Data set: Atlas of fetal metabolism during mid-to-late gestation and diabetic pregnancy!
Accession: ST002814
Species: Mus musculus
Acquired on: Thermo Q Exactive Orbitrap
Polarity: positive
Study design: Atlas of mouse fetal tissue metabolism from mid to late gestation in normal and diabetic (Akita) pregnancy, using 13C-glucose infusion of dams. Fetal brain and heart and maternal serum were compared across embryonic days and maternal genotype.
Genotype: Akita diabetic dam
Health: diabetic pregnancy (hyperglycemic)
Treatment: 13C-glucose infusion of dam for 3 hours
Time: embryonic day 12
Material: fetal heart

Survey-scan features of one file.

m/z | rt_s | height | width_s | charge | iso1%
174.149 | 1372 | 1.4e4 | 30 | - | -
230.211 | 1372 | 1.4e4 | 16 | - | -
201.185 | 1372 | 1.4e4 | 16 | - | -
274.993 | 1372 | 1.4e4 | 161 | - | -
212.069 | 1372 | 1.4e4 | 37 | - | -
126.052 | 1372 | 1.4e4 | 23 | - | -
242.211 | 1372 | 1.4e4 | 20 | - | -
246.196 | 1372 | 1.3e4 | 16 | - | -
251.977 | 1372 | 1.2e4 | 175 | - | -
418.892 | 1372 | 1.2e4 | 26 | - | -
232.190 | 1372 | 1.2e4 | 20 | - | -
283.262 | 1372 | 1.2e4 | 16 | - | -
364.341 | 1372 | 1.2e4 | 16 | - | -
240.195 | 1372 | 1.2e4 | 16 | - | -
241.216 | 1372 | 1.1e4 | 13 | - | -
298.273 | 1372 | 9.5e3 | 16 | - | -
223.169 | 1372 | 9.2e3 | 27 | - | -
204.159 | 1372 | 8.1e3 | 61 | - | -
135.117 | 1372 | 7.6e3 | 20 | - | -
383.216 | 1376 | 1.1e5 | 26 | 1 | 20
117.070 | 1376 | 1.0e5 | 23 | 1 | 13
250.180 | 1376 | 7.5e4 | 20 | 1 | 18
212.059 | 1376 | 7.4e4 | 20 | - | -
272.258 | 1376 | 5.4e4 | 20 | - | -
205.086 | 1376 | 5.2e4 | 23 | - | -
330.169 | 1376 | 4.4e4 | 26 | - | -
680.478 | 1376 | 4.4e4 | 23 | 1 | 42
405.198 | 1376 | 4.3e4 | 23 | - | -
190.049 | 1376 | 4.2e4 | 26 | - | -
200.164 | 1376 | 3.6e4 | 26 | - | -
223.096 | 1376 | 3.6e4 | 23 | - | -
186.185 | 1376 | 3.3e4 | 20 | - | -
300.289 | 1376 | 3.2e4 | 20 | - | -
370.232 | 1376 | 2.9e4 | 26 | - | -
381.296 | 1376 | 2.7e4 | 20 | - | -
330.216 | 1376 | 2.7e4 | 23 | - | -
423.248 | 1376 | 2.7e4 | 23 | - | -
196.080 | 1376 | 2.6e4 | 223 | - | -
214.216 | 1376 | 2.3e4 | 13 | - | -
336.325 | 1376 | 2.3e4 | 23 | - | -
177.054 | 1376 | 2.2e4 | 26 | - | -
212.139 | 1376 | 1.9e4 | 33 | - | -
198.185 | 1376 | 1.9e4 | 23 | - | -
161.096 | 1376 | 1.8e4 | 23 | - | -
251.175 | 1376 | 1.8e4 | 20 | - | -
162.112 | 1376 | 1.8e4 | 26 | - | -
331.001 | 1376 | 1.6e4 | 26 | - | -
328.201 | 1376 | 1.6e4 | 23 | - | -
255.231 | 1376 | 1.6e4 | 23 | - | -
336.180 | 1376 | 1.5e4 | 26 | - | -
166.086 | 1376 | 1.5e4 | 26 | - | -
286.201 | 1376 | 1.4e4 | 30 | - | -
327.077 | 1376 | 1.4e4 | 13 | - | -
257.221 | 1376 | 1.3e4 | 20 | - | -
129.091 | 1376 | 1.3e4 | 286 | - | -
91.055 | 1376 | 1.3e4 | 23 | - | -
388.210 | 1376 | 1.2e4 | 20 | - | -
91.054 | 1376 | 1.2e4 | 23 | - | -
545.997 | 1376 | 1.2e4 | 16 | - | -
253.190 | 1376 | 1.1e4 | 16 | - | -
179.106 | 1376 | 1.0e4 | 23 | - | -
331.201 | 1376 | 1.0e4 | 16 | - | -
221.016 | 1376 | 8.0e3 | 20 | - | -
225.184 | 1376 | 7.8e3 | 16 | - | -
238.179 | 1379 | 1.3e5 | 20 | 1 | 15
256.263 | 1379 | 1.1e5 | 20 | 1 | 19
249.195 | 1379 | 1.1e5 | 20 | 1 | 15
228.232 | 1379 | 7.7e4 | 20 | - | -
158.154 | 1379 | 6.9e4 | 26 | - | -
236.073 | 1379 | 6.3e4 | 30 | - | -
200.201 | 1379 | 4.8e4 | 16 | - | -
172.169 | 1379 | 4.2e4 | 27 | - | -
220.169 | 1379 | 4.2e4 | 16 | - | -
355.367 | 1379 | 3.7e4 | 20 | - | -
214.180 | 1379 | 3.2e4 | 23 | - | -
242.247 | 1379 | 2.6e4 | 16 | - | -
211.169 | 1379 | 2.5e4 | 26 | - | -
210.185 | 1379 | 2.5e4 | 20 | - | -
296.051 | 1379 | 2.5e4 | 51 | - | -
297.159 | 1379 | 2.4e4 | 23 | - | -
284.294 | 1379 | 2.1e4 | 23 | - | -
310.309 | 1379 | 2.1e4 | 20 | - | -
212.179 | 1379 | 2.0e4 | 41 | - | -
241.085 | 1379 | 1.8e4 | 20 | - | -
240.170 | 1379 | 1.8e4 | 30 | - | -
219.098 | 1379 | 1.8e4 | 20 | - | -
165.102 | 1379 | 1.8e4 | 23 | - | -
335.157 | 1379 | 1.7e4 | 30 | - | -
234.185 | 1379 | 1.7e4 | 20 | - | -
194.154 | 1379 | 1.6e4 | 23 | - | -
616.175 | 1379 | 1.6e4 | 30 | - | -
144.138 | 1379 | 1.5e4 | 33 | - | -
208.169 | 1379 | 1.4e4 | 13 | - | -
193.158 | 1379 | 1.3e4 | 23 | - | -
146.117 | 1379 | 1.2e4 | 54 | - | -
156.138 | 1379 | 1.2e4 | 30 | - | -
663.451 | 1379 | 1.1e4 | 13 | - | -
354.034 | 1379 | 1.0e4 | 189 | - | -
170.154 | 1379 | 9.7e3 | 20 | - | -
119.086 | 1379 | 9.7e3 | 20 | - | -
247.180 | 1379 | 9.6e3 | 13 | - | -
263.211 | 1379 | 8.8e3 | 13 | - | -
192.138 | 1379 | 7.3e3 | 13 | - | -
169.133 | 1382 | 7.6e4 | 30 | - | -
181.133 | 1382 | 7.0e4 | 20 | - | -
151.086 | 1382 | 3.9e4 | 23 | - | -
188.957 | 1382 | 3.3e4 | 23 | - | -
190.957 | 1382 | 2.8e4 | 23 | - | -
180.101 | 1382 | 2.6e4 | 27 | - | -
230.117 | 1382 | 2.0e4 | 27 | - | -
226.122 | 1382 | 1.8e4 | 13 | - | -
433.356 | 1382 | 1.6e4 | 24 | - | -
162.091 | 1382 | 1.6e4 | 20 | - | -
236.200 | 1382 | 1.4e4 | 20 | - | -
154.122 | 1382 | 1.3e4 | 23 | - | -
182.117 | 1382 | 1.3e4 | 30 | - | -
369.383 | 1382 | 9.5e3 | 20 | - | -
168.138 | 1382 | 9.4e3 | 21 | - | -
220.133 | 1386 | 1.1e5 | 20 | 1 | 13
202.122 | 1386 | 9.4e4 | 20 | - | -
181.170 | 1386 | 1.9e4 | 13 | - | -
195.185 | 1386 | 1.8e4 | 17 | - | -
614.570 | 1386 | 1.2e4 | 35 | - | -
313.320 | 1386 | 1.0e4 | 17 | - | -
179.117 | 1386 | 8.8e3 | 24 | - | -
125.107 | 1386 | 8.6e3 | 13 | - | -
181.997 | 1386 | 8.0e3 | 178 | - | -
274.273 | 1389 | 1.5e5 | 21 | 1 | 18
158.096 | 1389 | 2.8e4 | 24 | - | -
226.159 | 1389 | 2.2e4 | 17 | - | -
198.091 | 1389 | 9.1e3 | 14 | - | -
184.073 | 1389 | 5.4e3 | 57 | - | -
218.211 | 1393 | 7.8e4 | 24 | 1 | 11
122.060 | 1393 | 4.3e4 | 28 | - | -
195.113 | 1393 | 1.7e4 | 31 | - | -
144.081 | 1393 | 1.5e4 | 17 | - | -
219.149 | 1393 | 8.5e3 | 64 | - | -
164.970 | 1393 | 8.3e3 | 110 | - | -
184.169 | 1396 | 1.9e4 | 35 | - | -
138.066 | 1396 | 1.6e4 | 52 | - | -
198.055 | 1396 | 8.7e3 | 14 | - | -
208.934 | 1403 | 1.7e4 | 156 | - | -
136.112 | 1407 | 8.1e3 | 46 | - | -
215.138 | 1411 | 3.4e3 | 25 | - | -
151.032 | 1414 | 6.0e3 | 21 | - | -
200.968 | 1418 | 2.5e4 | 153 | - | -
186.952 | 1418 | 1.5e4 | 166 | - | -
270.314 | 1418 | 7.8e3 | 47 | - | -
216.979 | 1418 | 7.4e3 | 150 | - | -
298.346 | 1418 | 6.7e3 | 46 | - | -
322.909 | 1418 | 4.0e3 | 14 | - | -
302.137 | 1418 | 3.3e3 | 43 | - | -
420.021 | 1421 | 5.3e3 | 93 | - | -
371.314 | 1421 | 3.3e3 | 29 | - | -
242.283 | 1425 | 2.3e4 | 54 | 1 | 20
212.063 | 1425 | 7.1e3 | 32 | - | -
210.930 | 1425 | 6.8e3 | 161 | - | -
188.948 | 1425 | 6.0e3 | 118 | - | -
194.005 | 1425 | 5.7e3 | 118 | - | -
166.966 | 1425 | 3.2e3 | 22 | - | -
178.986 | 1428 | 4.0e4 | 156 | - | -
196.012 | 1428 | 1.3e4 | 150 | - | -
373.023 | 1428 | 5.6e3 | 136 | - | -
212.024 | 1428 | 5.6e3 | 157 | - | -
198.008 | 1428 | 5.3e3 | 118 | - | -
125.096 | 1428 | 3.7e3 | 25 | - | -
214.252 | 1432 | 1.9e4 | 64 | - | -
207.017 | 1432 | 1.3e4 | 139 | - | -
296.257 | 1432 | 4.3e3 | 115 | - | -
183.017 | 1432 | 4.1e3 | 75 | - | -
192.159 | 1432 | 3.4e3 | 33 | - | -
180.981 | 1436 | 1.5e4 | 149 | - | -
169.002 | 1436 | 1.1e4 | 146 | - | -
170.997 | 1436 | 4.4e3 | 107 | - | -
193.002 | 1439 | 9.2e4 | 150 | - | -
210.028 | 1439 | 1.3e4 | 157 | - | -
196.995 | 1439 | 6.1e3 | 107 | - | -
298.273 | 1439 | 4.5e3 | 199 | - | -
188.091 | 1439 | 3.7e3 | 54 | - | -
195.137 | 1439 | 3.5e3 | 14 | - | -
194.997 | 1443 | 3.6e4 | 143 | - | -
214.983 | 1443 | 1.9e4 | 157 | - | -
366.073 | 1443 | 6.4e3 | 140 | - | -
171.172 | 1443 | 6.2e3 | 54 | - | -
209.012 | 1443 | 5.0e3 | 93 | - | -
244.263 | 1443 | 4.6e3 | 54 | - | -
240.135 | 1443 | 4.4e3 | 68 | - | -
380.336 | 1443 | 3.4e3 | 36 | - | -
230.130 | 1446 | 4.2e3 | 25 | - | -
170.081 | 1446 | 3.9e3 | 46 | - | -
212.060 | 1454 | 2.5e4 | 21 | - | -
202.963 | 1454 | 9.7e3 | 150 | - | -
371.314 | 1454 | 4.3e3 | 43 | - | -
185.128 | 1454 | 4.2e3 | 22 | - | -
393.285 | 1454 | 3.8e3 | 47 | - | -
225.195 | 1454 | 3.6e3 | 29 | - | -
297.241 | 1454 | 3.2e3 | 40 | - | -
322.036 | 1457 | 6.1e3 | 125 | - | -
138.091 | 1457 | 4.2e3 | 75 | - | -
215.138 | 1457 | 3.4e3 | 25 | - | -
